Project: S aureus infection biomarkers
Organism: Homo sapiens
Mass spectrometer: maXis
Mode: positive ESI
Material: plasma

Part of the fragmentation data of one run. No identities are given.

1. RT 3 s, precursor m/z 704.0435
moz=300.925 | h=0.053
moz=337.204 | h=0.051
moz=481.486 | h=0.052
moz=602.031 | h=0.078
moz=644.016 | h=1.000
moz=645.015 | h=0.125

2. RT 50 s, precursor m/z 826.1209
moz=146.060 | h=0.027
moz=159.090 | h=0.014
moz=188.070 | h=0.511
moz=189.073 | h=0.053
moz=205.097 | h=0.088
moz=206.100 | h=0.026
moz=540.007 | h=0.044
moz=621.902 | h=0.020
moz=622.029 | h=1.000
moz=623.035 | h=0.127
moz=624.034 | h=0.023

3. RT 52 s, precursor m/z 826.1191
moz=146.059 | h=0.042
moz=159.090 | h=0.015
moz=188.070 | h=0.444
moz=189.074 | h=0.055
moz=205.097 | h=0.100
moz=206.098 | h=0.017
moz=227.079 | h=0.011
moz=540.007 | h=0.025
moz=621.908 | h=0.020
moz=622.029 | h=1.000
moz=623.031 | h=0.151
moz=624.030 | h=0.021

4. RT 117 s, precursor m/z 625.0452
moz=204.973 | h=0.014
moz=290.931 | h=0.019
moz=331.953 | h=0.021
moz=351.958 | h=0.019
moz=393.969 | h=0.045
moz=395.968 | h=0.013
moz=413.975 | h=0.027
moz=415.972 | h=0.028
moz=455.985 | h=0.040
moz=475.994 | h=0.044
moz=477.989 | h=0.080
moz=478.986 | h=0.016
moz=540.004 | h=0.170
moz=541.007 | h=0.059
moz=558.016 | h=0.068
moz=559.016 | h=0.013
moz=622.028 | h=1.000
moz=623.032 | h=0.351

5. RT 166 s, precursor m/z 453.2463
moz=120.080 | h=1.000
moz=121.084 | h=0.084
moz=129.101 | h=0.066
moz=158.092 | h=0.110
moz=172.071 | h=0.044
moz=173.091 | h=0.084
moz=175.118 | h=0.176
moz=201.087 | h=0.086
moz=233.165 | h=0.465
moz=234.166 | h=0.062
moz=243.146 | h=0.094
moz=257.156 | h=0.042
moz=261.160 | h=0.076
moz=283.104 | h=0.045
moz=314.182 | h=0.052
moz=371.205 | h=0.044
moz=428.223 | h=0.060
moz=445.252 | h=0.193

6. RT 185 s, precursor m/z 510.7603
moz=120.080 | h=0.247
moz=130.065 | h=0.137
moz=158.093 | h=0.102
moz=172.075 | h=0.085
moz=175.086 | h=0.164
moz=175.119 | h=0.133
moz=190.086 | h=0.075
moz=201.086 | h=0.080
moz=217.094 | h=0.067
moz=235.107 | h=1.000
moz=236.109 | h=0.125
moz=243.146 | h=0.095
moz=263.102 | h=0.303
moz=301.116 | h=0.051
moz=314.182 | h=0.079
moz=354.181 | h=0.056
moz=428.224 | h=0.069
moz=445.251 | h=0.179

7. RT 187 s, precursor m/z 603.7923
moz=120.080 | h=1.000
moz=169.060 | h=0.321
moz=175.119 | h=0.323
moz=233.164 | h=0.152
moz=235.108 | h=0.297
moz=243.143 | h=0.181
moz=256.092 | h=0.197
moz=261.161 | h=0.128
moz=284.086 | h=0.682
moz=302.098 | h=0.451
moz=370.157 | h=0.139
moz=403.163 | h=0.263
moz=421.171 | h=0.131
moz=431.155 | h=0.166
moz=445.253 | h=0.563
moz=446.252 | h=0.145
moz=574.296 | h=0.616
moz=575.298 | h=0.169

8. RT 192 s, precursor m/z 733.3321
moz=120.080 | h=0.120
moz=159.077 | h=0.120
moz=175.070 | h=0.215
moz=175.117 | h=0.179
moz=185.055 | h=0.442
moz=187.072 | h=0.366
moz=203.065 | h=0.222
moz=242.077 | h=0.643
moz=244.093 | h=0.185
moz=260.088 | h=0.219
moz=284.088 | h=0.135
moz=389.134 | h=0.174
moz=428.141 | h=0.141
moz=445.249 | h=0.485
moz=446.257 | h=0.176
moz=574.293 | h=0.354
moz=645.333 | h=1.000
moz=646.340 | h=0.268

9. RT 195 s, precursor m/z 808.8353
moz=175.116 | h=0.224
moz=187.073 | h=0.214
moz=228.097 | h=0.176
moz=238.081 | h=0.209
moz=256.089 | h=0.569
moz=313.112 | h=0.281
moz=371.119 | h=0.179
moz=428.139 | h=0.314
moz=442.156 | h=0.266
moz=445.247 | h=0.697
moz=446.250 | h=0.236
moz=543.174 | h=0.166
moz=574.291 | h=0.533
moz=614.212 | h=0.178
moz=645.332 | h=1.000
moz=646.336 | h=0.408
moz=758.416 | h=0.354
moz=759.410 | h=0.209

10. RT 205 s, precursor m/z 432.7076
moz=118.084 | h=0.152
moz=120.078 | h=0.339
moz=129.101 | h=0.096
moz=130.064 | h=0.077
moz=157.133 | h=0.101
moz=169.061 | h=0.141
moz=172.073 | h=0.169
moz=173.092 | h=0.151
moz=175.093 | h=0.151
moz=185.128 | h=0.077
moz=190.084 | h=0.131
moz=217.097 | h=0.126
moz=218.083 | h=0.089
moz=235.107 | h=1.000
moz=236.109 | h=0.160
moz=263.101 | h=0.338
moz=275.102 | h=0.078
moz=376.180 | h=0.079

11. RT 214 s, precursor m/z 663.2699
moz=103.055 | h=0.048
moz=120.080 | h=1.000
moz=121.084 | h=0.097
moz=214.116 | h=0.049
moz=230.075 | h=0.058
moz=235.108 | h=0.041
moz=240.132 | h=0.082
moz=253.119 | h=0.153
moz=254.118 | h=0.042
moz=268.129 | h=0.059
moz=337.150 | h=0.087
moz=382.169 | h=0.108
moz=383.164 | h=0.040
moz=412.141 | h=0.041
moz=480.175 | h=0.042
moz=497.202 | h=0.119
moz=498.209 | h=0.041
moz=611.240 | h=0.041

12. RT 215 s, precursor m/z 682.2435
moz=120.080 | h=1.000
moz=129.104 | h=0.073
moz=238.081 | h=0.089
moz=244.090 | h=0.101
moz=253.120 | h=0.112
moz=256.099 | h=0.089
moz=268.136 | h=0.112
moz=295.107 | h=0.082
moz=337.151 | h=0.087
moz=382.174 | h=0.105
moz=437.143 | h=0.113
moz=455.144 | h=0.078
moz=482.653 | h=0.087
moz=542.184 | h=0.071
moz=622.025 | h=0.129
moz=649.190 | h=0.088
moz=673.728 | h=0.081
moz=682.244 | h=0.379

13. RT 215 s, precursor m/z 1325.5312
moz=382.175 | h=0.200
moz=497.201 | h=0.303
moz=586.251 | h=0.143
moz=594.215 | h=0.146
moz=611.240 | h=0.403
moz=612.232 | h=0.188
moz=723.260 | h=0.169
moz=740.280 | h=1.000
moz=741.287 | h=0.369
moz=852.299 | h=0.175
moz=869.325 | h=0.329
moz=870.336 | h=0.188
moz=909.328 | h=0.287
moz=926.351 | h=0.350
moz=927.357 | h=0.173
moz=1045.418 | h=0.131
moz=1073.432 | h=0.291
moz=1074.411 | h=0.234

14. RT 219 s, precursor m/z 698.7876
moz=120.080 | h=1.000
moz=121.083 | h=0.099
moz=159.075 | h=0.098
moz=177.086 | h=0.885
moz=178.089 | h=0.076
moz=207.113 | h=0.198
moz=217.095 | h=0.082
moz=230.078 | h=0.148
moz=235.106 | h=0.293
moz=240.134 | h=0.278
moz=268.129 | h=0.125
moz=324.153 | h=0.152
moz=337.151 | h=0.148
moz=354.179 | h=0.074
moz=382.171 | h=0.181
moz=497.199 | h=0.245
moz=594.215 | h=0.096
moz=611.242 | h=0.141

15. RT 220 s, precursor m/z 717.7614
moz=120.080 | h=0.679
moz=177.086 | h=0.245
moz=207.116 | h=0.074
moz=235.108 | h=0.109
moz=240.134 | h=0.091
moz=337.155 | h=0.069
moz=437.142 | h=0.088
moz=469.664 | h=0.141
moz=470.168 | h=0.081
moz=482.653 | h=0.095
moz=542.183 | h=0.072
moz=649.189 | h=0.073
moz=682.246 | h=0.166
moz=682.746 | h=0.152
moz=683.244 | h=0.084
moz=709.248 | h=0.114
moz=709.755 | h=0.088
moz=717.761 | h=1.000

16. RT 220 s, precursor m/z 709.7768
moz=120.080 | h=1.000
moz=121.081 | h=0.050
moz=159.074 | h=0.102
moz=177.087 | h=0.684
moz=178.090 | h=0.059
moz=207.110 | h=0.085
moz=214.119 | h=0.054
moz=217.094 | h=0.064
moz=235.107 | h=0.167
moz=240.138 | h=0.101
moz=268.127 | h=0.063
moz=324.154 | h=0.049
moz=337.152 | h=0.090
moz=346.137 | h=0.066
moz=382.171 | h=0.060
moz=497.205 | h=0.088
moz=550.223 | h=0.092
moz=679.273 | h=0.057

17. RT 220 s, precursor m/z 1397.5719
moz=382.173 | h=0.186
moz=497.197 | h=0.252
moz=611.242 | h=0.338
moz=612.236 | h=0.156
moz=657.286 | h=0.275
moz=740.284 | h=1.000
moz=741.282 | h=0.443
moz=852.306 | h=0.242
moz=869.328 | h=0.485
moz=870.323 | h=0.250
moz=909.323 | h=0.241
moz=926.350 | h=0.493
moz=927.348 | h=0.282
moz=1045.433 | h=0.190
moz=1073.422 | h=0.423
moz=1074.419 | h=0.340
moz=1220.484 | h=0.193
moz=1221.484 | h=0.159

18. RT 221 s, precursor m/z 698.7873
moz=120.079 | h=1.000
moz=121.083 | h=0.098
moz=159.075 | h=0.082
moz=177.086 | h=0.775
moz=178.089 | h=0.080
moz=207.112 | h=0.163
moz=230.077 | h=0.114
moz=235.106 | h=0.186
moz=240.134 | h=0.225
moz=244.092 | h=0.090
moz=268.129 | h=0.122
moz=306.142 | h=0.096
moz=324.156 | h=0.113
moz=337.149 | h=0.124
moz=382.173 | h=0.136
moz=480.178 | h=0.066
moz=497.199 | h=0.163
moz=611.240 | h=0.070

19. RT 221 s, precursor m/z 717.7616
moz=120.079 | h=1.000
moz=177.088 | h=0.371
moz=207.112 | h=0.124
moz=235.109 | h=0.142
moz=240.133 | h=0.227
moz=267.148 | h=0.116
moz=337.152 | h=0.126
moz=434.146 | h=0.118
moz=469.661 | h=0.320
moz=482.651 | h=0.124
moz=527.176 | h=0.171
moz=584.686 | h=0.158
moz=649.186 | h=0.124
moz=682.244 | h=0.246
moz=682.746 | h=0.161
moz=683.250 | h=0.139
moz=709.743 | h=0.136
moz=717.761 | h=0.857

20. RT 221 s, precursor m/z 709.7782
moz=103.051 | h=0.080
moz=120.080 | h=1.000
moz=121.083 | h=0.135
moz=177.087 | h=0.618
moz=178.088 | h=0.077
moz=207.110 | h=0.100
moz=217.098 | h=0.064
moz=230.078 | h=0.059
moz=235.108 | h=0.267
moz=238.089 | h=0.058
moz=240.134 | h=0.165
moz=268.129 | h=0.101
moz=324.148 | h=0.061
moz=337.146 | h=0.137
moz=346.138 | h=0.121
moz=497.187 | h=0.090
moz=550.227 | h=0.105
moz=679.268 | h=0.062

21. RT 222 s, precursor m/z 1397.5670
moz=373.135 | h=0.271
moz=382.174 | h=0.265
moz=497.199 | h=0.358
moz=611.239 | h=0.424
moz=612.230 | h=0.387
moz=657.286 | h=0.512
moz=740.283 | h=1.000
moz=741.277 | h=0.902
moz=852.301 | h=0.385
moz=869.331 | h=0.397
moz=870.323 | h=0.613
moz=909.323 | h=0.420
moz=926.339 | h=0.373
moz=927.341 | h=0.553
moz=928.336 | h=0.249
moz=1073.411 | h=0.416
moz=1074.397 | h=0.558
moz=1221.485 | h=0.286

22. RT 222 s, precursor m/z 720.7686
moz=120.080 | h=1.000
moz=177.088 | h=0.448
moz=207.110 | h=0.142
moz=240.135 | h=0.189
moz=267.149 | h=0.118
moz=469.665 | h=0.131
moz=519.188 | h=0.150
moz=527.182 | h=0.143
moz=584.702 | h=0.193
moz=585.188 | h=0.170
moz=594.183 | h=0.140
moz=649.188 | h=0.122
moz=682.713 | h=0.127
moz=717.762 | h=0.232
moz=718.258 | h=0.753
moz=718.760 | h=0.554
moz=719.254 | h=0.227
moz=720.769 | h=0.269

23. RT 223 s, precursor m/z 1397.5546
moz=382.173 | h=0.254
moz=497.197 | h=0.269
moz=612.229 | h=0.476
moz=657.288 | h=0.354
moz=723.263 | h=0.307
moz=740.284 | h=0.769
moz=741.273 | h=1.000
moz=742.261 | h=0.377
moz=852.303 | h=0.256
moz=853.287 | h=0.311
moz=870.307 | h=0.572
moz=926.355 | h=0.347
moz=927.335 | h=0.771
moz=928.339 | h=0.293
moz=1074.395 | h=0.662
moz=1075.403 | h=0.378
moz=1221.482 | h=0.277
moz=1222.472 | h=0.259

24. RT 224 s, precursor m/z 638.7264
moz=120.079 | h=1.000
moz=121.082 | h=0.119
moz=166.085 | h=0.167
moz=177.100 | h=0.064
moz=240.136 | h=0.161
moz=325.097 | h=0.137
moz=437.145 | h=0.129
moz=440.145 | h=0.069
moz=454.142 | h=0.079
moz=463.155 | h=0.080
moz=482.653 | h=0.130
moz=483.158 | h=0.080
moz=491.656 | h=0.103
moz=542.190 | h=0.078
moz=565.186 | h=0.187
moz=565.684 | h=0.122
moz=633.183 | h=0.069
moz=638.726 | h=0.421

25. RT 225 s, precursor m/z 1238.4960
moz=244.094 | h=0.107
moz=382.173 | h=0.173
moz=497.201 | h=0.297
moz=594.219 | h=0.111
moz=611.244 | h=0.353
moz=612.239 | h=0.142
moz=723.260 | h=0.127
moz=740.286 | h=1.000
moz=741.288 | h=0.359
moz=742.293 | h=0.124
moz=852.306 | h=0.187
moz=869.326 | h=0.294
moz=870.328 | h=0.136
moz=909.325 | h=0.170
moz=926.351 | h=0.287
moz=927.352 | h=0.156
moz=1073.419 | h=0.198
moz=1074.417 | h=0.133

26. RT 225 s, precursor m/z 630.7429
moz=120.078 | h=1.000
moz=121.085 | h=0.090
moz=129.097 | h=0.064
moz=166.084 | h=0.460
moz=169.056 | h=0.075
moz=177.100 | h=0.188
moz=230.079 | h=0.096
moz=240.130 | h=0.202
moz=269.124 | h=0.090
moz=298.104 | h=0.062
moz=313.155 | h=0.103
moz=337.150 | h=0.075
moz=359.119 | h=0.068
moz=382.178 | h=0.064
moz=447.189 | h=0.058
moz=497.191 | h=0.078
moz=519.184 | h=0.061
moz=520.169 | h=0.106

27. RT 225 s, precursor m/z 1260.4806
moz=373.132 | h=0.039
moz=497.191 | h=0.042
moz=498.210 | h=0.030
moz=611.244 | h=0.049
moz=612.239 | h=0.050
moz=724.270 | h=0.033
moz=740.287 | h=0.133
moz=741.296 | h=0.053
moz=742.277 | h=0.043
moz=764.291 | h=0.077
moz=869.327 | h=0.074
moz=909.312 | h=0.028
moz=910.351 | h=0.037
moz=926.364 | h=0.069
moz=927.360 | h=0.048
moz=1073.414 | h=0.043
moz=1074.436 | h=0.070
moz=1260.478 | h=1.000

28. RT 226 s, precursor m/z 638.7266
moz=120.079 | h=1.000
moz=121.082 | h=0.070
moz=166.086 | h=0.127
moz=177.100 | h=0.063
moz=240.131 | h=0.115
moz=341.112 | h=0.061
moz=376.125 | h=0.060
moz=437.144 | h=0.111
moz=438.138 | h=0.081
moz=454.141 | h=0.058
moz=482.652 | h=0.083
moz=542.683 | h=0.063
moz=552.172 | h=0.065
moz=556.686 | h=0.061
moz=565.195 | h=0.164
moz=565.701 | h=0.054
moz=616.154 | h=0.073
moz=638.726 | h=0.292

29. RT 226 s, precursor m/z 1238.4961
moz=373.135 | h=0.197
moz=382.172 | h=0.298
moz=497.200 | h=0.387
moz=594.215 | h=0.162
moz=611.239 | h=0.462
moz=612.233 | h=0.143
moz=723.262 | h=0.189
moz=740.284 | h=1.000
moz=741.282 | h=0.568
moz=742.297 | h=0.138
moz=852.300 | h=0.195
moz=869.327 | h=0.339
moz=870.328 | h=0.199
moz=909.320 | h=0.239
moz=926.351 | h=0.337
moz=927.347 | h=0.205
moz=1073.419 | h=0.199
moz=1074.426 | h=0.137

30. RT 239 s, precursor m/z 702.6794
moz=112.090 | h=0.079
moz=120.079 | h=0.345
moz=129.100 | h=0.285
moz=136.075 | h=0.181
moz=158.093 | h=0.217
moz=176.110 | h=0.065
moz=177.110 | h=0.105
moz=187.076 | h=0.124
moz=221.127 | h=0.943
moz=222.128 | h=0.103
moz=232.140 | h=0.182
moz=233.140 | h=0.079
moz=249.120 | h=0.205
moz=451.379 | h=0.064
moz=460.246 | h=0.171
moz=466.839 | h=0.062
moz=644.008 | h=1.000
moz=645.006 | h=0.140

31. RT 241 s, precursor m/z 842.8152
moz=84.047 | h=0.049
moz=120.078 | h=0.192
moz=129.103 | h=0.119
moz=176.105 | h=0.101
moz=177.108 | h=0.087
moz=187.070 | h=0.071
moz=201.098 | h=0.045
moz=203.117 | h=0.063
moz=221.128 | h=1.000
moz=222.132 | h=0.104
moz=232.139 | h=0.278
moz=233.140 | h=0.065
moz=249.123 | h=0.150
moz=303.127 | h=0.039
moz=517.179 | h=0.043
moz=693.907 | h=0.049

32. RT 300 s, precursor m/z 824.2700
moz=110.071 | h=0.086
moz=120.080 | h=0.353
moz=121.078 | h=0.087
moz=129.083 | h=0.090
moz=129.103 | h=0.108
moz=159.090 | h=0.202
moz=162.088 | h=0.086
moz=171.107 | h=0.081
moz=182.083 | h=0.082
moz=201.079 | h=0.086
moz=203.059 | h=0.142
moz=207.112 | h=1.000
moz=208.115 | h=0.133
moz=217.094 | h=0.096
moz=227.108 | h=0.083
moz=235.108 | h=0.223
moz=310.170 | h=0.081
moz=364.164 | h=0.079

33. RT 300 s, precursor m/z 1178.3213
moz=126.056 | h=0.124
moz=138.053 | h=0.208
moz=144.069 | h=0.183
moz=167.033 | h=0.098
moz=168.067 | h=0.109
moz=186.073 | h=0.400
moz=189.085 | h=0.213
moz=197.047 | h=0.136
moz=201.082 | h=0.146
moz=204.087 | h=0.523
moz=217.079 | h=0.391
moz=232.079 | h=0.170
moz=256.085 | h=0.163
moz=274.091 | h=1.000
moz=292.100 | h=0.287
moz=316.109 | h=0.109
moz=366.138 | h=0.112
moz=1097.596 | h=0.089

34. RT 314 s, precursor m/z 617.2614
moz=120.083 | h=0.384
moz=184.071 | h=0.478
moz=185.129 | h=0.314
moz=247.938 | h=0.339
moz=297.126 | h=0.616
moz=313.123 | h=0.645
moz=353.955 | h=0.359
moz=393.979 | h=0.571
moz=475.982 | h=0.420
moz=477.989 | h=0.449
moz=539.999 | h=0.996
moz=558.016 | h=0.612
moz=581.233 | h=0.425
moz=582.236 | h=0.616
moz=599.246 | h=1.000

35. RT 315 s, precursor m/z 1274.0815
moz=101.071 | h=0.132
moz=120.078 | h=0.185
moz=129.102 | h=0.143
moz=136.075 | h=0.203
moz=148.061 | h=0.169
moz=202.120 | h=0.169
moz=226.118 | h=0.207
moz=230.113 | h=1.000
moz=354.178 | h=0.199
moz=358.170 | h=0.992
moz=462.219 | h=0.431
moz=469.196 | h=0.186
moz=575.303 | h=0.290
moz=598.251 | h=0.136
moz=674.370 | h=0.145
moz=711.340 | h=0.147
moz=761.405 | h=0.250
moz=874.486 | h=0.209

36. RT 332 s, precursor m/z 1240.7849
moz=120.080 | h=0.138
moz=129.101 | h=0.064
moz=136.075 | h=0.160
moz=141.100 | h=0.081
moz=169.096 | h=0.247
moz=191.099 | h=0.052
moz=201.124 | h=0.055
moz=216.097 | h=0.057
moz=229.121 | h=0.058
moz=270.144 | h=0.198
moz=288.154 | h=1.000
moz=289.161 | h=0.152
moz=311.166 | h=0.056
moz=398.201 | h=0.064
moz=416.213 | h=0.165
moz=422.197 | h=0.052
moz=440.211 | h=0.169
moz=441.219 | h=0.051

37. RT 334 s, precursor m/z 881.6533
moz=120.080 | h=1.000
moz=129.104 | h=0.423
moz=130.050 | h=0.188
moz=136.075 | h=0.966
moz=147.077 | h=0.252
moz=169.096 | h=0.402
moz=173.127 | h=0.330
moz=201.123 | h=0.280
moz=216.098 | h=0.548
moz=230.113 | h=0.427
moz=248.122 | h=0.495
moz=270.143 | h=0.217
moz=276.132 | h=0.199
moz=283.143 | h=0.188
moz=311.135 | h=0.222
moz=379.158 | h=0.220
moz=416.212 | h=0.683
moz=440.208 | h=0.326

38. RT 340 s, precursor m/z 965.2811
moz=120.081 | h=0.768
moz=129.100 | h=0.306
moz=136.075 | h=1.000
moz=141.097 | h=0.182
moz=169.100 | h=0.282
moz=201.123 | h=0.280
moz=216.101 | h=0.409
moz=223.102 | h=0.151
moz=229.120 | h=0.156
moz=270.146 | h=0.315
moz=288.157 | h=0.847
moz=289.158 | h=0.180
moz=379.157 | h=0.180
moz=398.199 | h=0.150
moz=416.226 | h=0.156
moz=440.213 | h=0.431
moz=594.260 | h=0.190
moz=606.301 | h=0.157

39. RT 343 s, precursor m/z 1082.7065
moz=120.081 | h=0.689
moz=129.102 | h=0.185
moz=136.075 | h=0.704
moz=147.075 | h=0.153
moz=169.097 | h=0.333
moz=201.122 | h=0.198
moz=216.098 | h=0.191
moz=234.119 | h=0.171
moz=248.126 | h=0.379
moz=270.144 | h=0.289
moz=288.155 | h=1.000
moz=289.160 | h=0.206
moz=398.199 | h=0.228
moz=416.215 | h=0.616
moz=417.211 | h=0.146
moz=422.200 | h=0.173
moz=440.215 | h=0.385
moz=441.221 | h=0.181

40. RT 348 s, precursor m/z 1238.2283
moz=120.079 | h=0.203
moz=129.100 | h=0.108
moz=136.073 | h=0.270
moz=141.101 | h=0.117
moz=147.077 | h=0.110
moz=169.095 | h=0.320
moz=191.105 | h=0.096
moz=230.115 | h=0.100
moz=248.122 | h=0.273
moz=270.145 | h=0.262
moz=276.137 | h=0.092
moz=283.142 | h=0.099
moz=288.155 | h=1.000
moz=289.162 | h=0.129
moz=398.202 | h=0.145
moz=416.214 | h=0.679
moz=422.199 | h=0.128
moz=440.215 | h=0.362

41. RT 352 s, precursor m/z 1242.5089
moz=120.080 | h=0.203
moz=129.098 | h=0.081
moz=136.074 | h=0.178
moz=141.100 | h=0.100
moz=169.097 | h=0.271
moz=187.106 | h=0.071
moz=212.103 | h=0.086
moz=230.110 | h=0.080
moz=248.123 | h=0.108
moz=269.122 | h=0.080
moz=270.136 | h=0.175
moz=288.154 | h=1.000
moz=289.159 | h=0.211
moz=398.202 | h=0.109
moz=416.213 | h=0.310
moz=422.195 | h=0.072
moz=440.211 | h=0.151
moz=687.364 | h=0.076

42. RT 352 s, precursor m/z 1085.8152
moz=101.073 | h=0.132
moz=120.079 | h=0.618
moz=129.102 | h=0.231
moz=136.075 | h=0.652
moz=141.101 | h=0.137
moz=147.075 | h=0.122
moz=169.096 | h=0.393
moz=216.098 | h=0.143
moz=230.112 | h=0.121
moz=234.126 | h=0.116
moz=248.125 | h=0.231
moz=270.145 | h=0.258
moz=287.134 | h=0.155
moz=288.155 | h=1.000
moz=289.156 | h=0.171
moz=416.213 | h=0.421
moz=440.215 | h=0.304
moz=574.283 | h=0.139

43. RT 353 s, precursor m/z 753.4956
moz=110.904 | h=0.036
moz=120.079 | h=0.057
moz=124.998 | h=0.067
moz=184.073 | h=0.614
moz=213.090 | h=0.052
moz=260.196 | h=0.037
moz=474.225 | h=0.037
moz=489.235 | h=0.037
moz=753.492 | h=1.000

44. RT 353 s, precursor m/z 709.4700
moz=184.076 | h=0.190
moz=202.129 | h=0.041
moz=267.280 | h=0.037
moz=709.471 | h=1.000

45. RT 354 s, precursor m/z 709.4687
moz=110.074 | h=0.040
moz=184.072 | h=0.254
moz=268.236 | h=0.031
moz=374.931 | h=0.031
moz=622.020 | h=0.031
moz=709.470 | h=1.000

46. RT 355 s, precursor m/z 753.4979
moz=110.070 | h=0.051
moz=120.081 | h=0.051
moz=129.104 | h=0.116
moz=132.108 | h=0.060
moz=173.123 | h=0.047
moz=184.073 | h=0.890
moz=307.105 | h=0.055
moz=462.228 | h=0.047
moz=753.497 | h=1.000

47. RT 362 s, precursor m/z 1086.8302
moz=104.105 | h=0.161
moz=120.079 | h=0.975
moz=129.099 | h=0.271
moz=136.076 | h=0.951
moz=141.101 | h=0.148
moz=147.075 | h=0.217
moz=169.097 | h=0.293
moz=184.072 | h=0.260
moz=201.122 | h=0.225
moz=216.096 | h=0.188
moz=248.129 | h=0.269
moz=270.144 | h=0.392
moz=288.154 | h=1.000
moz=289.157 | h=0.216
moz=398.207 | h=0.159
moz=416.213 | h=0.398
moz=440.208 | h=0.295
moz=542.326 | h=0.216

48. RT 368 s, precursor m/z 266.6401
moz=104.107 | h=0.636
moz=112.992 | h=0.236
moz=118.920 | h=0.183
moz=125.001 | h=0.299
moz=131.001 | h=0.145
moz=135.042 | h=0.440
moz=149.011 | h=0.262
moz=153.054 | h=0.156
moz=162.948 | h=0.204
moz=172.950 | h=0.287
moz=180.958 | h=0.150
moz=184.073 | h=1.000
moz=190.962 | h=0.634
moz=198.965 | h=0.266
moz=216.977 | h=0.349
moz=223.133 | h=0.579
moz=224.132 | h=0.169
moz=228.982 | h=0.228

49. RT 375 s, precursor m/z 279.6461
moz=86.096 | h=0.133
moz=104.104 | h=0.136
moz=112.991 | h=0.067
moz=118.923 | h=0.066
moz=124.999 | h=0.473
moz=136.930 | h=0.205
moz=154.944 | h=0.154
moz=162.948 | h=0.097
moz=172.953 | h=0.146
moz=180.956 | h=0.084
moz=181.025 | h=0.142
moz=184.073 | h=1.000
moz=185.077 | h=0.126
moz=190.963 | h=0.503
moz=198.968 | h=0.116
moz=216.977 | h=0.443
moz=228.980 | h=0.062
moz=240.102 | h=0.231

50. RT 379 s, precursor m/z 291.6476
moz=87.101 | h=0.062
moz=104.106 | h=0.300
moz=105.067 | h=0.107
moz=125.000 | h=0.178
moz=131.003 | h=0.181
moz=136.928 | h=0.073
moz=142.080 | h=0.061
moz=167.018 | h=0.087
moz=172.954 | h=0.155
moz=184.072 | h=1.000
moz=190.961 | h=0.376
moz=194.958 | h=0.072
moz=198.968 | h=0.160
moz=216.977 | h=0.478
moz=217.975 | h=0.095
moz=228.974 | h=0.153
moz=240.101 | h=0.060
moz=258.039 | h=0.087

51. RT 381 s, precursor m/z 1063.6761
moz=104.107 | h=0.191
moz=184.073 | h=0.421
moz=185.076 | h=0.022
moz=258.111 | h=0.014
moz=483.249 | h=0.014
moz=502.331 | h=0.052
moz=503.335 | h=0.013
moz=520.341 | h=1.000
moz=521.344 | h=0.263
moz=522.348 | h=0.043
moz=526.331 | h=0.047
moz=527.334 | h=0.013
moz=534.357 | h=0.014
moz=542.324 | h=0.036
moz=544.341 | h=0.955
moz=545.345 | h=0.263
moz=546.347 | h=0.046
moz=1063.676 | h=0.264

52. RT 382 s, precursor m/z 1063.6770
moz=104.106 | h=0.269
moz=184.073 | h=0.515
moz=185.077 | h=0.029
moz=258.110 | h=0.018
moz=483.251 | h=0.049
moz=502.332 | h=0.056
moz=520.342 | h=1.000
moz=521.345 | h=0.258
moz=522.349 | h=0.046
moz=526.332 | h=0.048
moz=527.334 | h=0.015
moz=534.358 | h=0.018
moz=542.323 | h=0.107
moz=543.327 | h=0.039
moz=544.342 | h=0.934
moz=545.345 | h=0.267
moz=546.347 | h=0.044
moz=1063.676 | h=0.168

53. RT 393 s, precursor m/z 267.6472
moz=104.107 | h=0.305
moz=112.990 | h=0.105
moz=118.921 | h=0.116
moz=125.000 | h=0.237
moz=131.003 | h=0.229
moz=136.931 | h=0.248
moz=149.012 | h=0.101
moz=154.946 | h=0.209
moz=162.949 | h=0.102
moz=172.954 | h=0.206
moz=180.960 | h=0.127
moz=184.074 | h=1.000
moz=190.966 | h=0.651
moz=198.968 | h=0.181
moz=210.967 | h=0.091
moz=216.978 | h=0.498
moz=228.977 | h=0.098
moz=246.991 | h=0.101

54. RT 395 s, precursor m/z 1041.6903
moz=104.107 | h=0.218
moz=184.073 | h=0.452
moz=185.076 | h=0.028
moz=258.111 | h=0.014
moz=478.332 | h=0.056
moz=479.335 | h=0.013
moz=496.342 | h=1.000
moz=497.345 | h=0.253
moz=498.347 | h=0.044
moz=510.360 | h=0.016
moz=528.347 | h=0.054
moz=529.351 | h=0.013
moz=546.358 | h=0.986
moz=547.361 | h=0.277
moz=548.365 | h=0.054
moz=560.375 | h=0.012
moz=599.446 | h=0.012
moz=1041.701 | h=0.224

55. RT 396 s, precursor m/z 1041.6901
moz=104.106 | h=0.273
moz=105.109 | h=0.014
moz=184.073 | h=0.550
moz=185.077 | h=0.034
moz=459.248 | h=0.027
moz=478.331 | h=0.061
moz=496.340 | h=1.000
moz=497.344 | h=0.241
moz=498.348 | h=0.042
moz=510.354 | h=0.015
moz=518.324 | h=0.054
moz=528.345 | h=0.046
moz=529.353 | h=0.018
moz=544.336 | h=0.028
moz=546.357 | h=0.942
moz=547.359 | h=0.269
moz=548.362 | h=0.051
moz=1041.690 | h=0.157

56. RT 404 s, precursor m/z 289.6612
moz=98.986 | h=0.177
moz=104.107 | h=0.154
moz=125.000 | h=0.316
moz=149.011 | h=0.162
moz=184.074 | h=1.000
moz=188.926 | h=0.224
moz=196.930 | h=0.138
moz=214.941 | h=0.399
moz=216.956 | h=0.152
moz=231.928 | h=0.408
moz=232.952 | h=0.168
moz=237.992 | h=0.274
moz=240.103 | h=0.179
moz=256.004 | h=0.954
moz=258.004 | h=0.242
moz=270.965 | h=0.134
moz=272.995 | h=0.432
moz=274.018 | h=0.224

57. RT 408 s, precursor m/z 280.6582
moz=104.106 | h=0.101
moz=112.993 | h=0.064
moz=118.923 | h=0.083
moz=121.029 | h=0.072
moz=136.932 | h=0.115
moz=149.024 | h=1.000
moz=150.026 | h=0.151
moz=162.945 | h=0.145
moz=167.022 | h=0.052
moz=180.958 | h=0.106
moz=184.075 | h=0.224
moz=190.963 | h=0.219
moz=192.956 | h=0.067
moz=198.969 | h=0.067
moz=214.970 | h=0.068
moz=216.983 | h=0.179
moz=228.980 | h=0.079
moz=266.990 | h=0.062

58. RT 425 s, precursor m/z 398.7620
moz=115.963 | h=0.063
moz=124.999 | h=0.196
moz=145.104 | h=0.063
moz=163.015 | h=0.314
moz=181.024 | h=0.068
moz=184.076 | h=0.291
moz=262.249 | h=0.085
moz=295.194 | h=0.107
moz=311.948 | h=0.057
moz=313.216 | h=0.064
moz=319.190 | h=0.337
moz=331.220 | h=0.156
moz=335.188 | h=0.118
moz=337.203 | h=1.000
moz=338.205 | h=0.252
moz=339.210 | h=0.111
moz=341.201 | h=0.088
moz=355.218 | h=0.139

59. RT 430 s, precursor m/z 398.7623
moz=86.098 | h=0.045
moz=135.023 | h=0.053
moz=163.015 | h=0.194
moz=184.072 | h=0.153
moz=216.986 | h=0.058
moz=257.103 | h=0.057
moz=262.253 | h=0.065
moz=264.273 | h=0.055
moz=311.187 | h=0.057
moz=313.201 | h=0.083
moz=317.182 | h=0.044
moz=319.197 | h=0.202
moz=320.194 | h=0.052
moz=331.214 | h=0.151
moz=337.205 | h=1.000
moz=338.213 | h=0.224
moz=339.220 | h=0.095
moz=355.222 | h=0.059

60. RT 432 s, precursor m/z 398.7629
moz=124.995 | h=0.043
moz=136.998 | h=0.046
moz=163.015 | h=0.157
moz=181.020 | h=0.089
moz=184.077 | h=0.135
moz=216.977 | h=0.039
moz=239.236 | h=0.045
moz=258.046 | h=0.056
moz=313.200 | h=0.099
moz=317.195 | h=0.039
moz=319.195 | h=0.458
moz=331.219 | h=0.112
moz=337.106 | h=0.050
moz=337.204 | h=1.000
moz=338.207 | h=0.164
moz=339.213 | h=0.115
moz=355.223 | h=0.041
moz=397.229 | h=0.046
